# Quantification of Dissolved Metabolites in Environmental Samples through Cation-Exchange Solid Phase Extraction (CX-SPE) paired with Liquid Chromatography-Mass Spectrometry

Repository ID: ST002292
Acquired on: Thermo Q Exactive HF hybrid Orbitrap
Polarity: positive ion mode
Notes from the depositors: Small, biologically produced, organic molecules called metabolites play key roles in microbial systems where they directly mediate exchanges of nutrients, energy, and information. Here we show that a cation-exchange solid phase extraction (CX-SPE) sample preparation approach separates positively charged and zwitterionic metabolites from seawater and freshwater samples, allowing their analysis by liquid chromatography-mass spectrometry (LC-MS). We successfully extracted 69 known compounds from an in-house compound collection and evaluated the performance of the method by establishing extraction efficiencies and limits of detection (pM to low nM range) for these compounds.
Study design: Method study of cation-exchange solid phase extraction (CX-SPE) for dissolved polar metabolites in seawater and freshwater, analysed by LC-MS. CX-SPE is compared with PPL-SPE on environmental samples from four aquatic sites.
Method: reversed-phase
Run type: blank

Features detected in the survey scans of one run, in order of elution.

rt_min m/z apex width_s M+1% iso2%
7.67 111.021 5.1e5 32 - -
7.67 103.038 1.7e5 3 - -
7.68 163.003 2.4e5 6 - -
7.70 196.550 1.3e5 3 - -
7.71 380.096 2.2e5 4 - -
7.71 216.094 2.0e5 4 - -
7.71 136.062 1.6e5 5 - -
7.71 189.060 5.5e5 4 16 -
7.71 217.089 3.2e5 6 - -
7.71 190.058 2.6e5 3 - -
7.71 294.000 1.9e5 3 - -
7.71 143.129 1.8e5 2 - -
7.71 455.198 1.6e5 4 - -
7.71 404.027 1.1e5 4 - -
7.71 292.080 9.5e4 3 - -
7.72 390.038 6.1e5 3 18 -
7.72 302.064 5.4e5 3 10 -
7.72 216.097 3.0e5 6 - -
7.72 487.152 3.0e5 2 - -
7.72 294.534 2.2e5 4 - -
7.72 360.118 2.1e5 2 - -
7.72 370.067 1.8e5 4 - -
7.72 333.976 1.8e5 3 - -
7.72 262.050 1.7e5 4 - -
7.72 333.062 1.5e5 4 - -
7.72 253.577 1.5e5 2 - -
7.72 322.577 1.5e5 2 - -
7.72 257.063 1.2e5 5 - -
7.72 198.882 1.1e5 1 - -
7.72 436.044 1.1e5 4 - -
7.72 393.073 1.0e5 3 - -
7.72 339.605 1.0e5 2 - -
7.72 237.001 9.9e4 3 - -
7.72 236.549 4.8e5 4 23 -
7.72 297.085 3.2e5 3 - -
7.72 176.554 2.9e5 4 - -
7.72 259.148 2.5e5 4 - -
7.72 142.949 2.4e5 2 - -
7.72 231.116 1.9e5 4 - -
7.72 215.087 1.9e5 6 - -
7.72 408.605 1.7e5 2 - -
7.72 355.613 1.5e5 2 - -
7.72 319.087 1.4e5 5 - -
7.72 266.101 1.4e5 2 - -
7.72 181.072 1.4e5 3 - -
7.72 318.008 1.3e5 5 - -
7.72 213.925 1.0e5 1 - -
7.72 236.072 9.6e4 2 - -
7.73 215.090 3.3e5 5 - -
7.73 380.562 1.4e5 4 - -
7.73 200.586 9.5e4 2 - -
7.73 180.574 9.4e4 3 - -
7.73 209.573 1.5e5 4 - -
7.73 269.017 1.3e5 5 - -
7.74 269.201 2.4e5 3 - -
7.74 171.536 1.0e5 13 - -
7.74 179.037 9.6e4 5 - -
7.74 155.992 9.4e4 8 - -
7.75 222.551 2.2e5 10 - -
7.76 347.940 2.0e5 41 - -
7.77 143.011 2.4e5 6 - -
7.77 366.099 9.7e4 10 - -
7.77 240.985 2.9e5 33 - -
7.77 315.149 1.7e5 7 - -
7.77 350.176 1.1e5 8 - -
7.77 232.976 9.4e4 9 - -
7.78 277.019 1.2e5 9 - -
7.78 143.485 1.1e5 4 - -
7.79 143.012 1.7e5 2 - -
7.79 222.552 1.9e5 2 - -
7.79 143.060 1.3e5 3 - -
7.79 152.017 1.3e5 15 - -
7.80 304.176 2.2e5 2 - -
7.80 309.131 1.8e5 2 - -
7.80 113.060 9.4e4 4 - -
7.80 163.003 2.1e5 2 - -
7.81 213.091 1.8e5 22 - -
7.81 148.034 1.4e5 35 - -
7.82 270.975 2.3e5 6 - -
7.84 143.485 9.6e4 3 - -
7.84 163.003 2.0e5 3 - -
7.84 199.181 9.5e4 14 - -
7.84 258.149 9.4e4 25 - -
7.85 225.964 2.5e5 157 - -
7.85 193.495 9.6e4 18 - -
7.86 268.064 1.4e5 11 - -
7.86 252.961 1.0e5 7 - -
7.87 187.993 1.2e5 6 - -
7.87 114.559 9.5e4 2 - -
7.88 163.003 2.2e5 3 - -
7.88 265.104 1.4e5 2 - -
7.89 188.564 3.5e5 5 - -
7.89 255.159 2.0e5 3 - -
7.90 222.551 2.2e5 12 - -
7.90 141.516 1.1e5 13 - -
7.90 185.032 9.6e4 6 - -
7.91 364.191 9.7e4 6 - -
7.91 102.533 4.9e5 52 - -
7.91 157.029 1.6e5 153 - -
7.92 239.984 2.2e5 110 - -
